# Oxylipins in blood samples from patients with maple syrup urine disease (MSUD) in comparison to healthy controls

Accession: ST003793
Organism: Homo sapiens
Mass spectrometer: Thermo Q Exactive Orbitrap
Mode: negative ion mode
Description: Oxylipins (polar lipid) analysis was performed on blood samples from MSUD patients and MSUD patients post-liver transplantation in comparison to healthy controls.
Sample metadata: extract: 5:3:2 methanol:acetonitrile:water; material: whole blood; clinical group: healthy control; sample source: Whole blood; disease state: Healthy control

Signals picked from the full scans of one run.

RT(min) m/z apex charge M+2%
3.84 375.182 7.1e4 - -
3.84 413.197 6.9e4 - -
3.84 628.326 5.6e4 - -
3.84 491.161 4.9e4 - -
3.84 237.117 4.8e4 - -
3.84 343.140 4.7e4 - -
3.84 255.197 3.5e5 1 -
3.84 466.308 1.2e5 - -
3.84 281.137 7.7e4 - -
3.84 247.072 7.0e4 - -
3.84 301.159 6.2e4 - -
3.84 302.216 6.0e4 - -
3.84 421.296 4.2e4 - -
3.85 249.113 4.3e4 - -
3.85 357.094 3.1e5 1 -
3.85 351.076 1.9e5 - -
3.85 179.143 1.3e5 - -
3.85 335.099 1.3e5 - -
3.85 325.083 1.3e5 - -
3.85 269.176 1.1e5 - -
3.85 403.086 6.2e4 - -
3.85 419.064 6.1e4 - -
3.85 706.138 6.0e4 1 -
3.85 557.238 5.9e4 - -
3.85 167.143 5.8e4 - -
3.85 245.116 5.7e4 - -
3.85 425.081 5.7e4 - -
3.85 456.276 4.6e4 - -
3.85 327.080 4.4e4 - -
3.86 463.166 2.5e5 1 -
3.86 201.149 2.3e5 1 -
3.86 156.980 1.5e5 - -
3.86 332.185 7.2e4 2 -
3.86 327.164 5.0e4 - -
3.87 241.072 4.6e5 - -
3.87 465.305 4.1e5 - -
3.87 449.174 3.7e5 - -
3.87 540.274 7.6e4 - -
3.87 325.202 6.9e4 - -
3.87 113.925 4.2e4 - -
3.87 241.144 1.4e5 - -
3.87 507.156 9.1e4 - -
3.88 611.381 1.2e5 1 -
3.88 251.202 4.9e4 - -
3.88 369.146 4.5e4 - -
3.89 347.163 5.0e5 1 -
3.89 604.326 2.5e5 1 -
3.89 241.574 1.3e5 - -
3.89 450.178 1.1e5 - -
3.89 209.154 8.5e4 - -
3.89 187.082 7.8e4 - -
3.89 483.154 7.2e4 - -
3.89 225.149 7.1e4 - -
3.89 355.168 6.8e4 - -
3.89 440.302 5.3e4 - -
3.89 521.276 5.0e4 - -
3.89 503.323 4.9e4 - -
3.89 475.211 4.5e4 - -
3.89 360.193 5.8e4 - -
3.90 379.211 4.7e4 - -
3.90 311.223 4.7e5 1 -
3.91 193.123 3.5e5 1 -
3.91 516.273 1.6e5 1 -
3.91 249.149 9.0e4 - -
3.91 302.177 8.9e4 - -
3.91 509.334 6.9e4 - -
3.91 417.265 5.4e4 - -
3.92 357.183 1.3e5 2 -
3.92 584.358 9.2e4 1 -
3.92 621.329 9.1e4 1 -
3.92 337.133 1.2e5 - -
3.92 167.107 8.5e4 - -
3.92 474.880 5.9e4 - -
3.92 401.149 5.3e4 - -
3.92 476.877 5.2e4 - -
3.93 266.104 1.6e5 - -
3.93 313.239 1.4e5 1 -
3.93 455.248 1.0e5 - -
3.93 311.187 4.6e4 - -
3.94 271.192 2.6e5 1 -
3.94 115.075 1.4e5 - -
3.94 328.232 1.4e5 - -
3.94 253.083 6.8e4 - -
3.94 327.218 5.7e4 - -
3.94 445.296 4.4e4 - -
3.94 283.192 2.5e5 1 -
3.94 484.269 1.8e5 1 -
3.94 591.177 6.1e4 - -
3.94 253.108 5.6e4 - -
3.94 297.171 5.5e4 - -
3.94 606.342 5.2e4 - -
3.94 575.198 5.0e4 - -
3.95 597.195 1.3e5 1 -
3.95 473.276 1.0e5 - -
3.95 200.858 7.2e4 - -
3.95 582.342 5.8e4 - -
3.95 287.202 5.2e4 - -
3.96 249.186 1.6e5 1 -
3.96 307.192 1.3e5 - -
3.96 269.628 1.1e5 2 -
3.96 293.213 1.1e5 - -
3.96 540.264 1.0e5 1 -
3.96 464.323 2.6e5 1 -
3.96 295.192 2.6e5 1 -
3.97 416.302 1.4e5 1 -
3.97 263.129 6.7e4 - -
3.97 484.290 5.9e4 - -
3.98 227.201 2.0e5 1 -
3.98 295.138 8.1e4 - -
3.98 430.178 7.5e4 - -
3.98 389.270 1.4e5 1 -
3.98 494.289 9.5e4 - -
3.98 462.964 8.9e4 - -
3.98 418.974 5.3e4 - -
4.00 411.203 3.4e5 1 -
4.00 225.111 1.3e5 - -
4.00 607.221 8.7e4 1 -
4.00 319.192 8.3e4 - -
4.00 445.260 7.9e4 - -
4.00 354.248 7.6e4 - -
4.00 257.212 7.4e4 - -
4.00 265.166 6.6e4 - -
4.00 325.239 5.4e4 - -
4.00 271.104 5.1e4 - -
4.01 422.328 6.4e4 - -
4.01 531.295 4.6e4 - -
4.02 237.111 2.3e5 1 -
4.02 314.078 1.6e5 - -
4.02 297.047 1.4e5 - -
4.02 315.075 1.3e5 - -
4.02 299.082 7.6e4 - -
4.02 277.166 6.5e4 - -
4.02 283.104 5.4e4 - -
4.02 287.223 4.8e4 - -
4.02 421.260 4.3e4 - -
4.03 279.197 2.1e5 1 -
4.03 211.170 1.3e5 - -
4.03 490.339 7.0e4 - -
4.03 423.276 6.9e4 - -
4.03 347.163 5.2e4 - -
4.04 431.317 1.0e5 1 -
4.05 253.217 2.0e5 1 -
4.05 437.291 1.9e5 1 -
4.05 442.318 1.8e5 1 -
4.05 367.192 9.3e4 - -
4.05 391.286 8.3e4 - -
4.05 510.305 6.8e4 - -
4.05 209.118 4.4e4 - -
4.05 339.218 6.4e4 - -
4.06 481.366 7.4e4 - -
4.07 469.258 1.0e5 1 -
4.07 432.312 3.9e5 1 -
4.07 403.286 6.9e4 - -
4.08 449.151 1.9e5 1 31
4.08 345.244 6.0e4 - -
4.08 184.001 4.4e4 - -
4.09 159.975 3.3e5 1 -
4.09 397.223 2.9e5 1 -
4.09 249.078 2.1e5 - -
4.09 497.168 2.0e5 1 -
4.09 479.320 2.0e5 - -
4.09 283.153 1.4e5 - -
4.09 418.198 1.3e5 - -
4.09 299.223 1.2e5 - -
4.09 307.153 1.1e5 - -
4.09 371.244 1.1e5 - -
4.09 277.181 1.1e5 - -
4.09 519.150 8.5e4 1 -
4.09 135.049 6.7e4 - -
4.09 667.279 6.7e4 1 -
4.09 341.180 5.2e4 - -
4.09 495.333 5.1e4 - -
4.09 201.134 5.0e4 - -
4.09 291.197 4.4e4 - -
4.09 475.291 4.2e4 - -
4.09 385.308 1.4e5 1 -
4.10 569.171 1.3e5 1 -
4.10 331.190 6.9e4 - -
4.10 591.354 4.3e4 - -
4.11 333.208 1.5e5 1 -
4.11 303.233 1.3e5 - -
4.11 249.579 5.7e4 - -
4.11 281.140 2.8e5 1 -
4.11 459.273 2.5e5 1 -
4.11 293.213 1.3e5 - -
4.11 492.333 1.1e5 1 -
4.11 478.295 5.8e4 - -
4.11 427.262 4.4e4 - -
4.11 527.261 4.4e4 - -
4.12 269.212 3.0e5 - -
4.12 479.338 1.3e5 1 -
4.12 363.216 1.2e5 - -
4.12 330.247 7.2e4 - -
4.13 144.102 1.5e5 - -
4.13 424.344 1.1e5 - -
4.13 188.092 1.0e5 - -
4.13 458.305 8.2e4 - -
4.13 347.221 7.0e4 - -
4.13 536.321 4.6e5 1 7
4.13 477.323 1.8e5 1 -
